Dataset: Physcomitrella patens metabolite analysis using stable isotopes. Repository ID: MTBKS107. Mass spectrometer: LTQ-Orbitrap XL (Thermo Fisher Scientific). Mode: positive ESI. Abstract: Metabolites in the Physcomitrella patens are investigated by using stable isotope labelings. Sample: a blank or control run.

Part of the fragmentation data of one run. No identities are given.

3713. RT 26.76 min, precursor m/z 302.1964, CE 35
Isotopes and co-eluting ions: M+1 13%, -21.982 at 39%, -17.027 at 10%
256.7442   100
239.2052   66
284.0654   63
260.8820   62
278.7707   21
274.2068   14
242.1541   13
258.7971   12
190.2189   11
244.0349   10
284.9385   10
292.8523   10
245.8402   9
225.2368   7
267.3181   6
206.9470   5
135.9915   5
200.2436   5

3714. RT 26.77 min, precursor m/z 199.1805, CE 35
158.0546   100
74.0320   80
100.0494   30
181.0539   19
157.1462   6
139.1520   5
117.0811   5
163.1152   4

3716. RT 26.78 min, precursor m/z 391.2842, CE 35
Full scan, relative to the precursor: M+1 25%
149.0580   100
278.9003   37
167.0561   22
259.8602   10
327.2815   8
345.0961   8
347.0042   8
309.1914   7
372.0949   6
373.0235   6
326.6509   5
150.0693   5

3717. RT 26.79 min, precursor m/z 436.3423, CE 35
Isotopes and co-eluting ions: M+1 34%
391.0657   100
355.3084   12
390.3215   9
418.0169   8
372.7135   7
373.3299   6
354.6529   5

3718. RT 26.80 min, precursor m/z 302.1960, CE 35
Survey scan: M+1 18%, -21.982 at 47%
257.1434   100
260.8887   91
239.1523   86
284.8273   41
293.1975   22
283.7770   20
278.8152   18
199.0497   15
238.1881   15
258.9300   10
201.9846   9
133.1324   8
225.1522   8
197.0984   7
291.0120   7
203.1337   6
213.0669   6
170.9559   6

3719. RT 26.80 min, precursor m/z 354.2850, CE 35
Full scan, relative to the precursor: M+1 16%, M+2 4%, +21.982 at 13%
309.1623   100
267.0975   5

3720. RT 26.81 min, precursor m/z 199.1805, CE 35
158.0412   100
74.0083   63
100.1071   21
181.0481   17
139.0667   5
117.0460   4

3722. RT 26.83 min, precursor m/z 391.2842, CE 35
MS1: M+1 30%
149.0449   100
278.9045   35
167.0480   20
327.0925   13
372.1808   7
344.9611   6
150.0981   5
373.0418   5

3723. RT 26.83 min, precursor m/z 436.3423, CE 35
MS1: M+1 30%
391.0352   100
355.2612   22
390.4307   12
418.1818   10
373.3018   5

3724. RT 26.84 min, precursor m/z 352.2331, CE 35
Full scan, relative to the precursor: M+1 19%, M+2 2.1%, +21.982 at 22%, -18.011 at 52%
288.7775   100
311.0273   50
307.0752   41
305.9862   39
334.3061   38
205.1671   17
292.2543   15
317.0880   13
231.2145   12
337.0547   11
329.3120   11
137.0813   10
335.2198   10
315.9837   9
279.2831   8
278.0998   8
307.7431   8
343.3720   8

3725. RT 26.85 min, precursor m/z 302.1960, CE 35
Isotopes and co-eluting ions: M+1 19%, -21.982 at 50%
256.8130   100
239.0014   92
260.8842   49
284.9998   34
284.1315   30
278.7224   15
266.1432   11
279.8689   9
243.1694   7
282.0971   6
272.1964   6
199.0831   6
181.2033   6
206.9885   5
173.9463   4

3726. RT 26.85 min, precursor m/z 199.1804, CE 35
158.0994   100
74.0462   57
100.0046   23
181.1618   22
153.0937   6
117.1132   5
139.0565   5
